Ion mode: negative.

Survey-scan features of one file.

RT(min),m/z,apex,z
0.71,502.919,3.4e2,-
0.71,632.878,1.4e2,-
0.71,746.856,1.1e2,1
0.71,730.874,8.0e1,1
0.71,728.886,7.7e1,-
0.71,617.901,7.1e1,-
0.71,761.840,6.3e1,-
0.71,876.824,5.6e1,-
0.71,844.869,5.5e1,-
0.72,272.957,9.0e2,-
0.72,500.921,4.1e2,-
0.72,516.897,3.4e2,1
0.72,402.918,3.3e2,1
0.72,273.963,3.2e2,-
0.72,114.987,3.1e2,-
0.72,386.940,2.9e2,-
0.72,174.956,2.7e2,-
0.72,501.923,2.7e2,-
0.72,614.897,1.3e2,-
0.72,387.942,1.3e2,-
0.72,615.902,1.1e2,-
0.72,504.917,9.0e1,-
0.72,646.855,8.9e1,-
0.72,519.884,8.2e1,-
0.72,729.882,7.8e1,-
0.72,115.990,6.2e1,-
0.73,288.938,4.6e2,1
0.73,630.881,1.4e2,-
0.73,418.895,9.6e1,1
0.73,760.833,7.6e1,-
0.73,116.987,6.1e1,-
0.73,874.814,4.8e1,-
0.73,146.961,4.7e1,-
0.74,288.936,4.6e2,1
0.74,304.915,9.8e1,-
0.74,274.959,3.5e2,-
0.76,158.976,9.2e2,1
0.77,326.903,6.5e2,-
0.77,410.864,5.6e2,1
0.78,296.882,1.4e3,-
0.78,380.842,1.2e3,-
0.78,548.766,9.8e2,-
0.78,464.804,8.8e2,-
0.78,632.728,7.8e2,-
0.78,716.689,7.4e2,-
0.78,800.651,6.4e2,-
0.78,884.612,4.8e2,-
0.78,802.651,4.7e2,-
0.78,550.765,4.4e2,-
0.78,718.689,4.3e2,-
0.78,634.727,4.1e2,-
0.78,968.578,3.7e2,1
0.78,466.805,3.5e2,-
0.78,298.883,3.4e2,-
0.78,1052.536,3.1e2,-
0.78,1138.502,2.8e2,-
0.78,1222.460,2.8e2,-
0.78,1136.500,2.6e2,-
0.78,1220.456,2.2e2,1
0.78,1304.414,1.7e2,-
0.78,112.987,1.5e2,-
0.78,1308.424,1.5e2,-
0.78,1392.406,1.4e2,-
0.78,720.686,1.3e2,-
0.78,364.872,1.1e2,-
0.78,552.765,1.1e2,-
0.78,280.912,9.9e1,-
0.78,214.922,8.9e1,-
0.78,215.046,7.3e1,-
0.79,212.922,4.7e2,-
0.79,382.845,3.3e2,-
0.79,297.889,7.6e1,-
0.79,806.608,1.0e3,-
0.79,890.570,6.9e2,-
0.79,638.684,6.2e2,-
0.79,724.644,4.2e2,-
0.79,472.761,2.9e2,-
0.79,556.724,2.5e2,-
0.79,1144.460,2.4e2,-
0.79,1062.502,1.7e2,-
0.79,1648.228,9.4e1,-
0.79,129.966,8.2e1,-
0.80,128.957,2.7e3,-
0.80,130.959,2.5e2,-
0.80,814.569,2.3e2,-
0.80,1097.493,5.2e1,-
0.81,333.064,1.4e2,-
0.81,874.590,9.9e1,-
0.81,508.948,5.8e1,-
0.82,173.103,5.3e2,-
0.82,131.082,2.0e2,-
0.83,104.034,8.3e2,-
0.83,131.046,3.8e2,-
0.84,110.901,2.9e2,-
0.85,162.938,2.2e3,-
0.85,245.044,2.7e2,-
0.85,164.940,2.0e2,-
0.85,208.058,1.7e2,-
0.85,232.983,1.0e2,-
0.85,538.728,1.5e2,-
0.85,195.052,9.3e1,-
0.85,263.893,9.2e1,-
0.85,437.776,8.9e1,-
0.86,259.025,8.7e1,-
0.86,102.056,5.0e1,-
0.87,107.994,6.4e1,-
0.88,165.041,5.6e1,-
0.90,603.003,1.3e2,-
0.90,135.030,1.0e2,-
0.91,318.741,8.5e1,-
0.92,565.048,4.7e2,1
0.92,316.743,1.7e2,-
0.92,606.071,9.9e1,-
0.93,197.919,2.2e2,-
0.93,232.889,1.7e2,-
0.93,267.072,1.0e2,-
0.93,263.894,9.3e1,-
0.93,425.082,9.1e1,-
0.93,126.906,7.0e1,-
0.94,439.076,3.4e3,-
0.94,781.199,1.4e3,-
0.94,377.084,9.9e2,1
0.94,1161.269,8.6e2,1
0.94,440.087,5.4e2,1
0.94,1503.389,3.1e2,-
0.94,575.010,2.9e2,-
0.94,820.155,2.1e2,-
0.94,1297.203,1.6e2,-
0.94,882.154,9.8e1,-
0.94,478.039,9.2e1,-
0.94,1164.272,8.7e1,-
0.94,649.186,7.5e1,-
0.94,135.923,6.9e1,-
0.94,1299.203,6.3e1,-
0.94,535.038,5.5e1,-
0.94,835.110,5.1e1,-
0.95,341.104,1.4e3,-
0.95,436.040,1.0e3,1
0.95,566.156,6.9e2,1
0.95,601.133,6.9e2,1
0.95,683.223,6.3e2,1
0.95,422.026,5.7e2,-
0.95,337.078,3.8e2,-
0.95,189.005,3.5e2,-
0.95,242.080,2.7e2,-
0.95,342.113,2.5e2,-
0.95,209.067,2.5e2,-
0.95,943.252,2.2e2,-
0.95,503.164,2.1e2,-
0.95,730.155,2.1e2,-
0.95,917.135,2.0e2,1
0.95,1004.224,2.0e2,1
0.95,179.056,2.0e2,-
0.95,175.025,1.8e2,-
0.95,643.172,1.2e2,-
0.95,760.087,1.1e2,-
0.95,466.051,8.4e1,-
0.96,404.103,1.2e3,1
0.96,540.049,2.5e2,-
0.96,955.074,1.1e2,-
0.96,452.034,8.0e1,-
0.96,491.992,7.0e1,-
0.96,571.966,6.3e1,-
0.96,541.061,5.0e1,-
0.97,133.013,3.5e2,-
0.97,115.003,2.0e2,-
1.00,612.958,6.1e1,-
1.01,523.963,1.2e2,1
1.02,566.052,8.3e1,-
1.04,612.951,4.5e1,-
1.05,179.057,4.6e1,-
1.15,503.162,8.6e1,-
1.20,344.033,9.6e1,-
1.30,422.027,3.5e2,-
1.31,565.045,8.1e1,-
1.31,391.044,4.7e1,-
1.32,815.033,4.5e1,-
1.33,786.028,7.4e1,-
1.34,359.027,6.9e2,-
1.34,337.079,1.5e2,-
1.34,739.052,4.6e1,-
1.35,787.030,8.7e1,-
1.35,259.015,5.9e1,-
1.37,755.019,4.3e2,1
1.40,361.036,1.0e2,-
1.41,1024.146,1.3e2,1
1.42,456.952,7.3e1,-
1.42,254.078,7.1e1,-
1.42,457.962,6.2e1,-
1.42,436.040,4.9e1,-
1.43,361.029,9.6e1,-
1.43,665.107,6.0e1,-
1.44,1025.157,5.9e1,-
1.44,705.062,5.7e1,-
1.45,665.114,7.8e1,-
1.46,272.090,1.6e2,1
1.46,703.067,1.3e2,-
1.46,344.034,1.1e2,-
1.46,1054.171,8.9e1,1
1.46,338.075,4.7e1,-
1.47,306.076,6.0e2,1
1.47,666.075,1.2e2,-
1.47,254.078,1.0e2,1
1.47,667.084,9.9e1,-
1.47,288.068,5.9e1,-
1.47,210.089,5.9e1,-
1.47,704.057,5.3e1,-
1.48,254.081,1.0e2,-
1.48,143.047,7.8e1,-
1.48,179.048,4.5e1,-
1.49,128.035,6.9e1,-
1.49,733.085,6.2e1,-
1.51,1054.158,8.5e1,-
1.51,718.037,6.4e1,-
1.51,815.032,5.1e1,-
1.51,565.049,4.8e1,-
1.53,540.055,2.8e2,1
1.56,1021.144,6.7e1,-
1.60,438.036,1.0e2,-
1.61,362.034,4.7e1,-
1.62,436.043,5.3e2,1
1.63,456.947,8.5e1,-
1.65,1130.036,6.4e1,-
1.66,161.985,7.5e1,-
1.67,717.063,8.0e1,-
1.67,1159.032,5.4e1,-
1.68,358.007,2.9e3,-
1.68,360.022,1.1e3,-
1.68,755.019,5.2e2,1
1.68,769.978,2.0e2,-
1.68,361.036,1.4e2,-
1.68,1130.030,8.8e1,1
1.68,248.850,6.3e1,-
1.68,358.480,6.3e1,-
1.69,359.028,1.1e3,-
1.69,756.018,1.4e2,-
1.69,259.014,1.3e2,-
1.69,526.951,1.3e2,-
1.69,739.044,9.0e1,1
1.69,274.993,8.7e1,-
1.69,161.988,8.4e1,-
1.69,1160.044,7.7e1,1
1.69,690.016,7.0e1,-
1.69,769.054,6.1e1,-
1.69,362.025,5.8e1,-
1.70,771.002,1.1e2,-
1.71,741.026,7.8e1,-
1.72,467.997,5.6e1,-
1.73,785.031,3.0e2,1
1.73,799.989,1.3e2,-
1.73,747.079,6.2e1,1
1.73,1190.055,5.0e1,-
1.73,388.027,2.7e3,-
1.73,389.041,6.3e2,-
1.73,390.038,5.4e2,1
1.73,815.043,9.9e1,-
1.73,801.002,6.2e1,-
1.73,829.997,5.0e1,-
1.81,611.142,7.2e1,-
1.83,402.054,4.5e1,-
1.86,763.212,6.9e1,1
1.86,352.014,4.8e1,-
1.89,665.062,8.0e1,1
1.89,664.063,7.1e1,-
1.89,180.069,6.9e1,1
1.89,611.145,9.0e2,1
1.90,649.098,4.5e1,-
1.91,513.147,1.6e2,1
1.92,404.071,2.1e2,-
1.93,451.067,7.2e1,-
1.97,515.166,1.2e2,-
1.97,645.198,5.4e1,-
2.00,450.053,1.6e3,1
2.00,386.064,5.6e1,-
2.01,647.208,5.0e1,-
2.05,685.183,8.4e1,1
2.12,402.055,3.9e2,1
2.16,137.010,5.3e1,-
2.18,340.129,1.0e2,-
2.21,303.071,6.3e1,-
2.26,783.054,4.2e2,1
2.26,770.060,9.4e1,-
2.27,1176.067,1.9e2,1
2.27,1156.100,8.4e1,-
2.27,371.999,4.4e3,-
2.27,745.091,3.7e3,1
2.27,373.023,3.5e3,-
2.27,451.999,3.4e3,1
2.27,374.027,3.3e3,1
2.27,372.634,2.6e3,-
2.27,372.492,2.3e3,-
2.27,372.329,1.2e3,-
2.27,825.052,1.0e3,1
2.27,1172.067,9.4e2,1
2.27,665.138,6.6e2,1
2.27,1171.063,6.4e2,-
2.27,130.033,5.9e2,1
2.27,259.013,5.7e2,1
2.27,373.265,3.5e2,-
2.27,1118.148,3.4e2,1
2.27,374.600,3.3e2,-
2.27,531.960,2.5e2,-
2.27,241.004,2.5e2,-
2.27,290.987,1.9e2,-
2.27,905.012,1.7e2,-
2.27,195.034,1.6e2,-
2.27,373.612,1.5e2,-
2.27,227.025,1.4e2,-
2.27,209.992,1.2e2,-
2.27,534.100,1.1e2,-
2.27,877.963,1.0e2,-
2.27,749.093,9.8e1,-
2.27,790.147,9.8e1,-
2.27,320.963,8.7e1,-
2.27,771.051,8.5e1,1
2.27,194.015,8.2e1,-
2.27,614.054,8.0e1,-
2.27,533.954,5.9e1,-
2.27,470.013,5.5e1,-
2.27,145.052,4.7e1,-
2.27,373.434,4.7e1,-
2.28,274.991,3.2e2,-
2.28,1142.109,1.4e2,-
2.28,1198.110,1.4e2,-
2.28,878.969,9.9e1,-
2.28,376.054,9.8e1,-
2.28,1544.120,9.4e1,-
2.28,292.089,9.1e1,-
2.28,1143.129,7.9e1,-
2.28,796.009,7.4e1,-
2.28,1515.171,7.0e1,1
2.28,1170.073,6.5e1,-
2.28,1251.022,6.3e1,-
2.28,1136.176,4.8e1,-
2.28,880.978,4.6e1,-
2.29,790.159,1.1e2,-
2.29,895.977,8.5e1,-
2.29,896.985,8.5e1,-
2.29,1215.138,5.9e1,-
2.29,1179.081,4.9e1,-
2.29,1140.123,4.9e1,-
2.30,798.006,9.9e2,1
2.30,769.058,3.6e2,-
2.30,767.079,3.2e2,1
2.30,785.051,1.3e2,1
2.31,910.174,1.2e2,-
2.32,1282.231,2.0e2,1
2.32,911.160,8.1e1,1
2.33,536.115,1.8e2,1
2.34,470.961,1.6e2,1
2.38,418.087,4.7e2,1
2.38,481.061,5.0e1,1
2.39,465.076,3.2e2,-
2.39,466.072,3.2e2,1
2.43,208.061,9.7e1,-
2.44,341.094,2.5e2,-
2.51,450.060,8.4e1,-
2.54,432.007,6.8e1,-
2.55,374.053,1.1e2,-
2.55,439.065,4.9e1,-
2.56,438.054,2.5e2,-
2.57,338.089,6.5e1,-
2.58,479.044,2.2e2,-
2.58,406.034,1.7e2,-
2.58,463.052,1.2e2,-
2.60,477.033,1.6e2,-
2.60,373.048,4.6e1,-
2.66,413.996,8.1e1,-
2.66,315.066,1.0e3,-
2.66,316.079,2.0e2,1
2.66,415.000,6.4e1,-
2.67,374.059,4.9e2,1
2.68,322.097,1.1e2,-
2.69,450.059,1.7e2,-
2.69,466.053,9.9e1,-
2.76,138.056,7.2e1,-
2.79,504.088,6.7e1,-
2.83,404.007,1.0e2,-
2.85,791.107,5.2e1,-
2.86,959.187,5.2e1,-
2.86,958.192,4.9e1,-
2.87,480.086,1.6e3,1
2.87,577.007,2.4e2,-
2.87,979.171,5.0e1,-
2.88,353.101,7.7e1,-
2.91,137.011,5.6e1,-
2.93,432.104,2.7e2,-
2.94,447.114,2.0e2,1
2.97,387.059,1.1e3,-
2.97,388.057,8.2e2,-
2.97,727.194,2.3e2,1
2.97,795.109,7.1e1,1
3.12,421.053,2.9e2,-
3.13,420.042,1.6e3,-
3.13,436.042,4.9e2,-
3.13,422.046,2.8e2,-
3.13,438.043,7.4e1,-
3.14,508.101,2.5e2,-
3.16,323.134,6.3e2,-
3.20,494.085,1.1e2,-
